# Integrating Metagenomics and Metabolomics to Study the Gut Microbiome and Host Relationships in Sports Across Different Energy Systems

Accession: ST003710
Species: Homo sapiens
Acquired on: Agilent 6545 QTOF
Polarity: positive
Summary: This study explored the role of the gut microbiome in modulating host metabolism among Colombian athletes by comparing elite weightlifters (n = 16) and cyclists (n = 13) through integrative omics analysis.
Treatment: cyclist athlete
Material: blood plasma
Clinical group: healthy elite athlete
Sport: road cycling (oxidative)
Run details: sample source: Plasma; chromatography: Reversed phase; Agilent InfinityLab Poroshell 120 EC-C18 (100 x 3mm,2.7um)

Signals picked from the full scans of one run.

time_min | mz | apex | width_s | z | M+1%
15.25 | 283.263 | 1.8e3 | 22 | - | -
15.25 | 950.483 | 1.6e3 | 14 | - | -
15.25 | 441.320 | 1.5e3 | 19 | - | -
15.26 | 774.598 | 5.2e3 | 58 | - | -
15.26 | 672.529 | 3.9e3 | 9 | 1 | 50
15.26 | 616.462 | 2.3e3 | 18 | - | -
15.26 | 757.679 | 1.9e3 | 8 | - | -
15.26 | 557.454 | 1.5e3 | 9 | - | -
15.28 | 932.507 | 3.9e3 | 33 | - | -
15.28 | 826.563 | 2.3e3 | 52 | - | -
15.28 | 587.425 | 1.4e3 | 12 | - | -
15.28 | 579.496 | 1.4e3 | 12 | - | -
15.30 | 561.413 | 7.4e3 | 10 | - | -
15.30 | 774.564 | 4.9e3 | 24 | - | -
15.30 | 600.483 | 4.7e3 | 7 | 1 | 52
15.30 | 195.123 | 2.6e3 | 30 | - | -
15.30 | 405.373 | 2.6e3 | 25 | - | -
15.30 | 889.525 | 1.9e3 | 18 | 1 | 85
15.31 | 781.617 | 4.1e3 | 11 | - | -
15.31 | 419.353 | 3.1e3 | 25 | - | -
15.31 | 589.445 | 2.0e3 | 20 | - | -
15.31 | 59.930 | 2.0e3 | 19 | - | -
15.31 | 858.494 | 2.0e3 | 108 | - | -
15.31 | 948.482 | 1.9e3 | 19 | - | -
15.31 | 924.482 | 1.8e3 | 11 | 1 | 75
15.31 | 801.619 | 1.8e3 | 7 | - | -
15.31 | 635.485 | 1.7e3 | 20 | - | -
15.31 | 543.430 | 1.7e3 | 19 | - | -
15.31 | 295.227 | 1.6e3 | 9 | - | -
15.31 | 728.560 | 1.6e3 | 6 | - | -
15.31 | 794.722 | 1.3e3 | 9 | - | -
15.31 | 256.301 | 1.3e3 | 9 | - | -
15.33 | 477.356 | 6.6e3 | 4 | 1 | 33
15.33 | 628.502 | 4.8e3 | 6 | 1 | 43
15.33 | 455.375 | 3.7e3 | 6 | - | -
15.33 | 403.378 | 3.0e3 | 16 | - | -
15.33 | 816.642 | 2.4e3 | 15 | - | -
15.33 | 395.354 | 2.2e3 | 4 | - | -
15.33 | 920.457 | 2.2e3 | 19 | - | -
15.33 | 824.615 | 1.9e3 | 11 | - | -
15.33 | 848.629 | 1.6e3 | 8 | - | -
15.33 | 732.662 | 1.5e3 | 15 | - | -
15.33 | 393.322 | 1.4e3 | 23 | - | -
15.33 | 420.406 | 1.4e3 | 5 | - | -
15.35 | 705.527 | 4.1e3 | 37 | - | -
15.35 | 822.597 | 2.9e3 | 5 | - | -
15.35 | 933.512 | 2.5e3 | 147 | - | -
15.35 | 469.389 | 2.4e3 | 8 | - | -
15.35 | 656.495 | 1.6e3 | 8 | - | -
15.36 | 799.636 | 2.6e3 | 25 | - | -
15.36 | 184.087 | 2.6e3 | 11 | - | -
15.36 | 888.524 | 2.4e3 | 25 | - | -
15.36 | 878.473 | 1.7e3 | 11 | - | -
15.38 | 584.475 | 6.4e3 | 6 | - | -
15.38 | 381.207 | 3.0e3 | 4 | - | -
15.38 | 503.375 | 2.4e3 | 37 | - | -
15.38 | 816.637 | 2.2e3 | 35 | - | -
15.38 | 612.471 | 1.8e3 | 11 | - | -
15.40 | 850.666 | 1.3e3 | 17 | - | -
15.40 | 851.558 | 1.3e3 | 5 | - | -
15.41 | 704.524 | 7.6e3 | 48 | - | -
15.41 | 540.448 | 6.5e3 | 6 | 1 | 35
15.41 | 747.573 | 2.8e3 | 67 | - | -
15.41 | 814.571 | 2.5e3 | 15 | - | -
15.43 | 773.653 | 2.6e3 | 39 | - | -
15.43 | 824.637 | 2.5e3 | 9 | - | -
15.43 | 739.573 | 1.7e3 | 7 | - | -
15.43 | 777.524 | 1.3e3 | 9 | - | -
15.45 | 757.590 | 6.0e3 | 10 | - | -
15.45 | 823.526 | 4.1e3 | 7 | - | -
15.45 | 862.508 | 3.1e3 | 106 | 1 | 61
15.45 | 794.514 | 2.3e3 | 26 | - | -
15.45 | 403.359 | 2.0e3 | 5 | - | -
15.45 | 885.502 | 1.7e3 | 40 | - | -
15.45 | 825.618 | 1.5e3 | 15 | - | -
15.45 | 340.394 | 1.3e3 | 13 | - | -
15.46 | 496.421 | 7.6e3 | 6 | 1 | 34
15.46 | 797.588 | 4.3e3 | 5 | - | -
15.46 | 536.405 | 2.4e3 | 9 | - | -
15.46 | 504.413 | 1.8e3 | 8 | - | -
15.46 | 543.402 | 1.7e3 | 17 | - | -
15.46 | 593.441 | 1.6e3 | 8 | - | -
15.46 | 934.517 | 1.6e3 | 22 | - | -
15.48 | 832.700 | 1.5e3 | 9 | - | -
15.50 | 823.469 | 6.4e3 | 30 | - | -
15.50 | 452.395 | 6.3e3 | 6 | - | -
15.50 | 435.369 | 3.3e3 | 5 | - | -
15.50 | 748.610 | 2.7e3 | 25 | - | -
15.50 | 728.567 | 2.0e3 | 15 | - | -
15.50 | 550.630 | 1.8e3 | 39 | - | -
15.50 | 263.238 | 1.7e3 | 5 | - | -
15.51 | 355.071 | 9.0e3 | 4 | - | -
15.51 | 223.064 | 8.0e3 | 4 | - | -
15.51 | 391.343 | 7.3e3 | 5 | - | -
15.51 | 554.175 | 6.6e3 | 3 | 1 | 54
15.51 | 805.615 | 3.1e3 | 34 | - | -
15.51 | 408.370 | 2.7e3 | 8 | - | -
15.51 | 225.043 | 2.5e3 | 8 | - | -
15.51 | 706.537 | 2.4e3 | 109 | - | -
15.51 | 671.512 | 2.2e3 | 5 | - | -
